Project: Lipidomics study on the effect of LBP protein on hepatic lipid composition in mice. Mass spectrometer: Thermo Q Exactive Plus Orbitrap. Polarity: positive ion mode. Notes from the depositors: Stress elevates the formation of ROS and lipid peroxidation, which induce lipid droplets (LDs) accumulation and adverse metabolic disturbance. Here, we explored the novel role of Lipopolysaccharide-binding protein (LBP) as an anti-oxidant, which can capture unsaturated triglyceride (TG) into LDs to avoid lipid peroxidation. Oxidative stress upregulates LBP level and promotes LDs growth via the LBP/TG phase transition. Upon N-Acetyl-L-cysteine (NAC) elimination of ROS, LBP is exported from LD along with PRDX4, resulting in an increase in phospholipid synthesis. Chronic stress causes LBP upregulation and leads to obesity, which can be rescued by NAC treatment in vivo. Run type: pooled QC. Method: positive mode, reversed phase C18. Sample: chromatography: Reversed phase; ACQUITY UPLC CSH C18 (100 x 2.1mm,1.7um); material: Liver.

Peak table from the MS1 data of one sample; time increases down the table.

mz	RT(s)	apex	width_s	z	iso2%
436.3411	274	1.3e6	11	1	-
456.4402	275	1.5e7	11	1	5
312.3252	279	8.6e5	15	-	-
300.2712	282	8.6e6	10	1	5
295.2625	282	1.3e6	14	1	-
538.4223	282	1.2e6	12	1	7
263.2363	282	8.7e5	14	1	-
372.2922	282	8.3e5	10	1	-
449.3518	283	1.3e6	11	1	7
755.5588	286	1.1e7	12	1	14
498.2874	286	4.8e6	12	1	3
480.2770	286	4.6e6	12	1	3
738.5326	286	3.1e6	12	1	15
515.3140	286	1.2e6	13	1	-
494.3595	287	1.2e6	13	1	-
338.3407	289	2.2e6	9	1	-
407.3847	289	9.6e5	11	1	-
781.5749	291	9.0e5	12	-	-
694.3987	294	1.1e7	10	1	9
326.2866	294	1.3e6	10	1	-
731.3923	294	9.4e5	8	1	-
643.2914	295	1.1e7	10	1	8
665.3476	295	7.3e6	10	-	-
679.3628	295	3.9e6	8	1	72
684.3185	295	2.4e6	10	1	10
1258.6376	295	1.4e6	9	1	22
1263.5929	295	1.4e6	8	1	27
659.2657	296	3.3e6	9	1	11
1286.6679	296	1.6e6	9	1	32
680.3842	298	1.1e6	9	-	-
490.4245	302	1.8e6	15	1	7
567.3789	303	4.5e6	10	1	7
545.3974	305	1.3e6	10	-	-
574.4369	306	7.1e6	9	1	8
473.3170	306	5.1e6	9	1	5
518.3749	306	3.2e6	8	1	6
560.4216	306	2.7e6	8	1	7
546.4036	306	9.0e5	10	1	10
593.3956	309	1.5e6	9	1	8
579.3791	309	1.2e6	11	1	6
605.3956	314	1.2e6	8	1	8
368.4242	314	9.3e5	10	1	-
580.4325	332	2.1e6	10	1	7
702.2128	332	1.3e6	7	1	49
812.5408	332	1.0e6	12	1	-
884.5415	334	1.4e7	10	1	17
385.2727	334	5.4e6	10	1	4
867.5153	334	2.1e6	10	1	19
889.4967	334	1.8e6	10	1	15
912.5728	334	1.4e6	11	1	19
774.5627	335	3.0e6	10	1	13
645.4337	336	9.0e5	31	1	-
738.3341	338	8.4e5	10	1	15
528.4975	346	2.1e6	8	1	7
321.3143	346	8.3e5	7	1	-
814.5574	348	3.2e6	11	1	-
482.3232	348	2.2e6	16	-	-
796.5093	348	2.0e6	17	1	-
786.5273	348	1.6e6	8	1	33
810.5261	348	1.5e6	7	1	-
624.4466	348	1.4e6	7	1	-
762.5053	348	1.4e6	19	1	-
360.3226	348	1.4e6	8	1	-
816.5721	348	1.4e6	16	1	-
778.4989	348	1.2e6	16	1	-
780.5146	348	1.2e6	19	1	-
774.5625	349	8.1e6	10	1	14
822.5623	349	5.8e6	15	1	29
361.2726	349	5.2e6	10	1	-
843.5149	349	4.0e6	10	1	-
586.4671	349	2.4e6	8	1	12
790.5576	350	3.8e6	26	1	17
798.5620	350	3.7e6	12	1	-
865.4968	350	1.3e6	10	1	-
496.3387	352	5.9e6	16	1	5
524.3701	352	3.1e6	16	1	6
780.5523	352	1.2e6	8	1	-
522.3548	352	8.4e5	17	1	-
513.5343	353	4.5e6	8	1	8
820.5468	353	3.6e6	8	1	-
812.5406	353	2.0e6	9	1	-
520.3392	353	1.7e6	17	-	-
840.5707	353	1.4e6	15	1	-
874.7831	353	1.2e6	16	1	-
568.3385	353	1.1e6	16	1	-
750.5056	353	9.5e5	8	1	-
872.7678	353	8.9e5	13	1	-
876.7976	353	8.8e5	16	1	-
886.5566	354	7.0e6	8	1	19
518.3207	354	4.4e6	8	1	-
796.5452	354	3.0e6	12	1	-
546.3519	354	1.9e6	8	1	-
544.3381	354	1.8e6	13	1	-
798.5240	354	1.7e6	8	1	22
542.3204	354	1.6e6	8	1	-
387.2890	354	1.3e6	7	1	-
454.2918	354	1.3e6	16	1	-
590.3208	354	1.2e6	8	1	-
526.2919	354	1.1e6	16	1	-
825.5052	354	1.1e6	13	1	21
800.5764	354	1.1e6	19	1	-
869.5308	354	1.0e6	8	-	-
566.3204	354	8.3e5	9	1	-
844.5475	356	2.9e6	11	1	-
604.4597	356	1.8e6	8	1	-
846.5591	356	1.6e6	11	1	-
925.5177	356	1.4e6	16	-	-
937.5798	356	8.5e5	7	1	-
955.5673	357	1.0e7	6	1	23
961.6491	357	5.2e6	6	1	27
297.2780	357	4.5e6	8	1	-
794.5294	357	3.2e6	6	1	-
528.4977	357	1.5e6	8	1	-
976.6625	357	1.3e6	6	1	-
629.4383	357	8.8e5	20	1	-
337.2727	358	1.6e7	7	1	2
385.2727	358	1.6e7	8	1	3
819.5152	358	1.2e7	7	1	12
772.5469	358	3.0e6	8	1	-
801.5041	358	2.7e6	7	1	15
864.5723	358	1.5e6	18	1	-
863.4794	358	9.4e5	11	1	-
841.4968	359	2.5e6	9	1	-
451.3672	359	1.8e6	7	1	-
1655.0495	359	9.5e5	5	1	67
606.4756	365	1.7e6	8	1	9
480.2771	368	1.8e6	7	1	-
498.2874	368	1.7e6	7	1	-
766.5635	368	1.1e6	7	1	-
340.3565	368	1.0e6	8	1	-
783.5901	369	4.2e6	7	1	16
823.5661	369	2.7e6	8	-	-
812.5419	375	4.9e6	8	1	-
698.4988	375	3.3e6	7	1	13
670.4675	375	2.8e6	7	1	11
754.5607	375	1.3e6	7	1	11
740.5458	375	1.2e6	7	1	19
840.5722	375	9.0e5	14	1	-
883.5818	376	1.3e6	7	1	16
795.5151	376	1.2e6	8	-	-
886.5569	377	2.9e6	10	1	18
822.5625	380	4.8e6	14	-	-
328.3022	381	2.8e6	7	1	4
820.5458	381	1.2e6	15	1	-
702.5059	384	3.1e6	8	1	9
780.5149	384	1.8e6	10	1	16
788.5421	386	6.2e6	8	1	13
337.2727	386	4.4e6	8	1	3
798.5623	386	3.3e6	14	1	-
771.5151	386	1.8e6	8	1	13
816.5726	386	1.2e6	7	1	-
793.4971	386	1.2e6	8	1	-
774.5626	387	2.2e6	19	1	-
802.5362	388	2.9e6	10	1	17
852.5520	388	1.6e6	8	1	-
796.5466	390	1.5e6	14	1	-
595.4105	390	1.2e6	7	1	9
752.5210	391	2.2e6	15	1	11
620.4911	391	1.4e6	8	1	-
778.5364	393	5.7e6	8	1	13
854.5525	393	1.5e6	18	1	-
862.5574	394	1.2e6	10	1	-
888.5725	398	1.3e6	8	1	21
701.4770	399	9.2e5	7	1	-
776.2306	401	1.5e6	5	1	66
726.5291	402	8.1e6	7	1	-
653.4404	402	6.6e6	7	1	10
697.4772	402	3.3e6	7	-	-
711.4929	402	3.2e6	7	1	9
675.4219	402	1.8e6	7	1	-
691.3961	402	1.5e6	7	1	12
836.5417	402	8.9e5	8	1	-
556.5284	404	2.6e6	7	1	7
814.5566	404	2.0e6	11	1	-
632.4791	404	1.5e6	7	1	-
778.5364	408	7.3e6	8	1	13
807.5565	408	1.7e6	7	-	-
447.3459	408	1.4e6	23	1	8
802.5929	408	1.4e6	8	1	14
800.5188	408	1.1e6	8	1	-
798.5628	409	5.0e6	14	1	26
802.5361	409	2.2e6	9	1	-
866.5879	409	1.9e6	12	1	-
655.4903	409	1.0e6	15	1	-
838.5572	410	1.4e7	8	1	18
828.5520	410	1.2e7	15	1	-
339.2885	410	3.3e6	8	1	-
385.2727	410	2.6e6	8	1	-
821.5309	410	2.5e6	8	-	-
850.5339	410	1.8e6	16	1	-
843.5125	410	1.6e6	8	1	-
818.5895	410	1.2e6	18	1	-
492.4037	410	1.1e6	26	1	-
579.4008	412	1.5e6	5	1	-
574.4454	412	1.3e6	5	1	-
796.5477	412	1.2e6	8	1	-
822.5656	413	3.1e6	15	1	-
820.5469	413	1.7e6	11	-	-
469.3279	413	9.3e5	20	1	-
864.5730	414	2.4e6	7	1	-
608.4645	416	5.4e6	8	1	8
842.5886	416	2.1e6	7	1	23
826.5933	416	2.0e6	7	1	-
762.5273	416	1.7e6	8	1	-
848.5795	416	1.0e6	18	1	-
573.4867	416	8.7e5	11	1	-
900.5495	417	4.9e6	8	1	23
728.5216	418	5.7e6	8	1	12
776.5188	418	4.3e6	15	1	-
442.3533	418	1.0e6	7	1	-
802.5938	420	1.6e6	8	1	-
787.5079	420	1.5e6	8	1	-
429.3717	421	1.4e6	7	1	-
556.5285	424	1.5e7	7	1	7
840.5725	424	2.1e6	15	1	-
794.5292	425	6.5e6	5	1	10
736.4899	425	8.9e5	8	1	-
810.5022	425	8.2e5	7	1	-
800.5176	427	8.2e6	7	1	-
814.5575	427	5.9e6	8	1	-
541.5655	427	2.8e6	8	1	-
797.5308	427	1.8e6	8	-	-
361.2727	427	1.6e6	8	1	-
697.5252	427	1.2e6	5	-	-
816.4927	427	1.1e6	7	1	-
675.5430	428	9.7e6	8	1	11
786.5048	428	3.7e6	9	-	-
590.4804	428	1.5e6	7	1	-
771.5165	429	5.1e6	7	-	-
793.4969	429	1.9e6	7	-	-
817.5778	429	9.3e5	7	-	-
599.5029	431	1.2e7	8	1	8
900.5573	431	4.7e6	8	1	18
822.5624	431	3.6e6	9	1	-
623.5030	431	2.3e6	8	1	-
883.5307	431	1.1e6	8	1	-
1551.0574	431	9.7e5	5	1	56
791.5512	431	9.1e5	5	-	-
818.5080	432	2.2e6	5	1	29
462.1457	432	2.0e6	9	1	21
843.5911	432	1.1e6	13	-	-
1560.0964	432	1.0e6	7	1	-
781.6387	432	1.0e6	5	-	-
798.5634	433	6.4e6	8	1	20
678.5060	433	3.4e6	7	1	8
766.5366	433	2.7e6	10	1	-
752.5208	433	2.2e6	7	1	-
831.5593	433	1.5e6	7	-	-
640.5153	433	9.2e5	5	-	-
836.5202	435	1.5e7	8	1	15
876.5491	435	7.8e6	8	-	-
748.5476	435	1.9e6	7	1	19
1584.0974	435	1.5e6	7	1	-
892.5223	435	1.4e6	8	1	46
213.8893	435	9.9e5	7	-	-
213.6449	435	9.1e5	7	-	-
826.5337	436	1.5e7	13	1	-
201.1346	436	3.0e6	8	-	-
1658.1127	436	2.1e6	5	1	-
1608.0963	436	2.1e6	5	1	70
201.1407	436	1.9e6	11	2	-
842.5079	436	1.9e6	13	1	-
213.6384	436	1.8e6	7	-	-
600.4628	436	1.7e6	12	1	-
201.3855	436	1.6e6	8	-	-
1577.0736	436	1.1e6	6	1	71
201.3914	436	8.9e5	11	-	-
339.2884	437	8.0e6	8	1	-
337.2726	437	7.1e6	8	1	-
773.5285	437	5.8e6	8	1	11
650.4761	437	1.3e6	5	-	-
818.5882	437	1.0e6	8	-	-
926.5726	437	8.8e5	6	-	-
723.5398	439	2.2e6	7	1	-
880.5828	441	7.0e6	6	1	22
557.4551	441	3.9e6	5	1	-
698.5338	441	1.5e6	7	1	-
705.5548	441	1.3e6	8	1	-
890.5893	441	1.1e6	4	1	-
866.5882	441	9.1e5	10	-	-
1316.0479	441	9.0e5	8	1	-
704.5216	443	8.3e6	12	1	9
858.5697	443	1.9e6	13	1	-
818.5041	443	9.9e5	7	1	-
728.5209	444	3.5e6	9	1	-
776.5187	445	7.4e6	5	1	-
736.4905	446	7.4e6	8	1	-
712.4895	446	1.4e6	6	-	-
812.5429	448	1.6e7	5	1	20
889.6306	448	1.5e7	6	1	19
623.5034	448	7.7e6	6	1	-
911.6146	448	3.6e6	5	-	-
795.5150	448	3.2e6	6	1	-
881.5123	448	2.8e6	8	1	-
383.3296	448	2.4e6	5	-	-
809.5515	448	1.8e6	8	1	-
759.5692	448	1.8e6	9	-	-
905.5913	448	1.6e6	6	-	-
738.5417	448	1.5e6	4	-	-
526.4450	448	1.2e6	5	-	-
768.5509	449	9.2e6	7	1	-
808.5105	449	8.0e6	21	1	16
1138.7519	449	4.2e6	5	1	-
698.4974	449	2.3e6	6	1	-
874.6064	449	1.9e6	7	1	-
809.5446	449	1.4e6	7	1	-
888.6209	449	1.1e6	7	-	-
313.2727	449	1.1e6	11	-	-
600.4621	449	1.0e6	5	-	-
1626.0751	449	9.9e5	6	-	-
219.1362	449	8.4e5	5	-	-
207.6385	450	1.3e7	7	2	-
738.5062	450	9.1e6	6	1	-
207.6449	450	7.9e6	7	2	-
207.8893	450	7.3e6	7	-	-
1689.0895	450	4.3e6	6	1	63
207.8956	450	4.3e6	7	-	-
850.5949	450	3.9e6	7	1	26
1252.8706	450	1.3e6	5	-	-
831.0096	450	1.3e6	5	-	-
868.5232	451	2.4e6	9	1	-
830.1410	451	1.2e6	6	-	-
808.5817	453	4.4e6	9	-	-
301.2317	453	1.5e6	9	-	-
642.5294	453	1.0e6	9	-	-
1610.1124	454	6.0e6	7	1	70
1592.0643	454	5.0e6	6	1	56
838.5573	454	4.8e6	5	1	-
840.5731	454	3.2e6	7	1	-
1524.0037	454	2.2e6	6	-	-
649.5200	454	1.8e6	6	-	-
874.7824	454	9.2e5	21	-	-
625.5186	455	9.4e6	7	1	9
802.5345	455	8.6e6	11	1	-
1560.0965	455	4.9e6	6	1	-
885.5451	455	4.5e6	9	1	26
1542.0500	455	3.0e6	5	1	-
621.4871	455	2.1e6	6	-	-
784.4842	455	1.9e6	5	-	-
824.5830	455	1.9e6	6	-	-
842.5873	455	1.5e6	12	-	-
796.5464	455	1.2e6	11	-	-
576.4614	455	9.5e5	19	-	-
742.5367	456	8.2e6	7	1	-
626.4776	456	4.4e6	6	1	-
826.5947	456	4.2e6	12	1	-
1584.0957	456	2.5e6	6	1	-
1634.1104	456	1.9e6	13	1	84
201.1407	456	1.8e6	7	-	-
1566.0522	456	1.6e6	6	1	-
594.4848	456	1.4e6	7	-	-
816.5698	456	1.0e6	14	-	-
201.3913	456	1.0e6	5	-	-
798.5620	458	4.0e6	7	1	-
1534.0803	458	3.2e6	5	1	59
1510.0813	458	2.9e6	7	1	69
201.1347	458	2.5e6	7	-	-
1460.0655	458	2.4e6	4	1	-
727.5739	458	1.5e6	6	1	-
201.3857	458	1.4e6	7	-	-
1492.0324	458	1.3e6	6	1	-
842.5075	458	1.2e6	6	-	-
1608.0927	458	1.0e6	5	-	-
1616.0715	458	9.7e5	7	-	-
1563.1068	458	8.9e5	5	-	-
575.5020	459	1.3e7	7	1	10
752.5192	459	1.3e7	7	1	-
826.5343	459	6.3e6	7	1	-
891.6476	459	2.2e6	5	1	-
668.5447	459	1.4e6	12	-	-
768.4927	459	1.2e6	6	-	-
835.5305	460	6.5e6	7	1	16
857.5127	460	9.3e5	7	-	-
1208.7961	461	1.5e6	5	-	-
814.5328	462	7.5e6	5	1	-
800.5779	462	3.6e6	9	1	-
894.5471	462	1.4e6	6	-	-
906.5994	462	1.0e6	5	-	-
880.5836	464	5.4e6	8	1	34
834.6007	464	3.2e6	5	-	-
650.5349	464	1.5e6	6	-	-
778.5339	465	1.5e7	6	1	-
1548.0956	465	3.7e6	6	1	41
771.5144	465	3.2e6	6	1	-
712.4908	465	2.3e6	9	1	-
794.5093	465	2.1e6	6	1	-
652.4924	465	1.1e6	7	-	-
878.5732	466	9.3e6	6	1	-
599.5030	466	7.9e6	9	1	-
601.5181	466	4.6e6	6	1	-
861.5474	466	2.7e6	6	1	-
785.5133	466	2.6e6	27	-	-
552.4610	466	2.0e6	15	1	-
767.5438	466	1.3e6	19	-	-
756.1701	466	1.3e6	12	2	-
1544.0664	467	7.1e6	11	1	55
721.5840	467	4.3e6	7	1	-
1210.8103	467	3.1e6	5	1	-
1636.1245	467	1.6e6	7	-	-
1618.0840	467	9.7e5	5	-	-
